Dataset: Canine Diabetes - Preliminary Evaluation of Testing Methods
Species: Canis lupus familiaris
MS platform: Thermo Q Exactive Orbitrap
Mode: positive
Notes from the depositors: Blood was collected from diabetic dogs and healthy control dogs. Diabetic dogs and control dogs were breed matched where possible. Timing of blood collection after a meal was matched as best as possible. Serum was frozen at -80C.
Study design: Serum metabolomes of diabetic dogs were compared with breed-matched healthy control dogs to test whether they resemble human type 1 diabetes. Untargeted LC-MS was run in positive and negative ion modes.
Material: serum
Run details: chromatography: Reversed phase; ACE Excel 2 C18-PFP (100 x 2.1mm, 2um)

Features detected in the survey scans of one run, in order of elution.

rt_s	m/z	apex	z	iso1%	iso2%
71	170.0121	1.3e6	-	-	-
71	251.0335	2.0e5	-	-	-
71	233.9815	1.4e6	-	-	-
71	115.5301	6.7e5	-	-	-
71	275.0079	2.8e5	-	-	-
71	179.0126	1.9e5	-	-	-
71	171.0241	1.9e5	-	-	-
71	198.0968	1.8e5	-	-	-
71	315.0181	9.6e5	-	-	-
71	100.5099	2.1e5	-	-	-
72	149.0813	5.3e5	-	-	-
72	176.0914	2.4e5	-	-	-
72	181.0082	2.3e5	-	-	-
72	126.5363	3.3e5	-	-	-
72	85.5097	2.7e5	-	-	-
72	115.0500	1.4e6	-	-	-
72	176.0294	9.1e5	1	8	-
72	236.0945	5.4e5	-	-	-
72	91.0389	2.2e5	-	-	-
72	199.1073	2.2e5	-	-	-
72	111.0202	2.1e5	-	-	-
72	97.9913	1.9e5	-	-	-
72	178.1181	1.8e5	-	-	-
72	262.1277	7.4e5	1	12	-
72	143.0814	6.4e5	-	-	-
72	256.0921	5.2e5	1	13	-
72	99.5122	4.2e5	-	-	-
72	98.9842	4.1e5	-	-	-
72	212.1024	3.5e5	-	-	-
72	244.1107	2.8e5	-	-	-
72	225.0343	2.8e5	-	-	-
72	134.1174	2.6e5	-	-	-
72	150.0216	2.0e5	-	-	-
73	132.1017	8.3e5	1	8	-
73	113.9637	7.8e5	-	-	-
73	112.5257	4.6e5	-	-	-
73	178.0584	2.3e5	-	-	-
73	211.0385	1.8e5	-	-	-
73	98.5120	1.3e6	-	-	-
73	188.0226	1.2e6	-	-	-
73	124.0337	3.4e5	-	-	-
73	194.0400	2.1e5	-	-	-
73	206.0322	1.9e5	-	-	-
73	216.0175	6.3e5	-	-	-
73	242.9972	3.6e5	-	-	-
73	149.9401	1.9e5	-	-	-
73	134.0810	2.3e5	-	-	-
74	124.0392	9.9e5	1	6	-
74	246.1442	3.5e5	-	-	-
74	170.9765	2.6e5	-	-	-
74	88.0393	3.2e5	-	-	-
74	288.1294	2.3e5	-	-	-
75	159.0761	4.0e5	-	-	-
75	167.0370	2.2e5	-	-	-
75	155.0812	3.7e5	-	-	-
76	234.1442	4.8e5	1	10	-
76	200.9953	1.9e5	-	-	-
76	130.0497	1.0e6	1	6	-
76	172.0601	9.3e5	1	8	-
76	134.5337	6.5e5	-	-	-
76	143.5390	5.8e5	-	-	-
76	132.0310	4.4e5	-	-	-
76	123.0258	2.8e5	-	-	-
76	148.0424	1.2e6	-	-	-
77	259.0917	4.1e5	1	13	-
77	184.0577	2.9e5	-	-	-
77	162.1121	9.0e5	1	7	-
77	148.1329	3.1e5	-	-	-
77	86.0600	6.7e5	-	-	-
77	219.1334	5.7e5	1	10	-
77	127.0339	1.9e5	-	-	-
77	120.5363	1.9e5	-	-	-
78	194.0478	2.7e5	-	-	-
78	110.0600	4.1e5	1	7	-
78	145.0350	1.9e5	-	-	-
78	167.0125	7.4e5	-	-	-
78	149.0813	2.8e5	-	-	-
79	148.0601	2.6e5	-	-	-
79	111.0552	2.0e5	-	-	-
79	120.0605	5.6e5	-	-	-
79	91.0274	5.6e5	-	-	-
79	120.0236	3.7e5	-	-	-
80	92.5223	2.2e5	-	-	-
80	247.0918	7.8e5	1	12	-
81	172.5416	3.8e5	-	-	-
81	113.0345	9.5e5	1	5	-
81	130.0079	3.0e5	-	-	-
81	162.9972	2.4e5	-	-	-
82	184.9851	6.0e5	-	-	-
82	269.0737	5.6e5	1	9	-
82	157.9736	2.2e5	-	-	-
82	111.0391	2.9e5	-	-	-
83	236.1349	2.8e5	-	-	-
83	132.1128	2.2e5	-	-	-
83	161.9690	2.2e5	-	-	-
83	70.0125	8.7e5	-	-	-
83	234.0101	5.2e5	1	12	-
83	74.0233	2.8e5	-	-	-
83	132.0035	1.9e5	-	-	-
83	157.0858	3.1e5	-	-	-
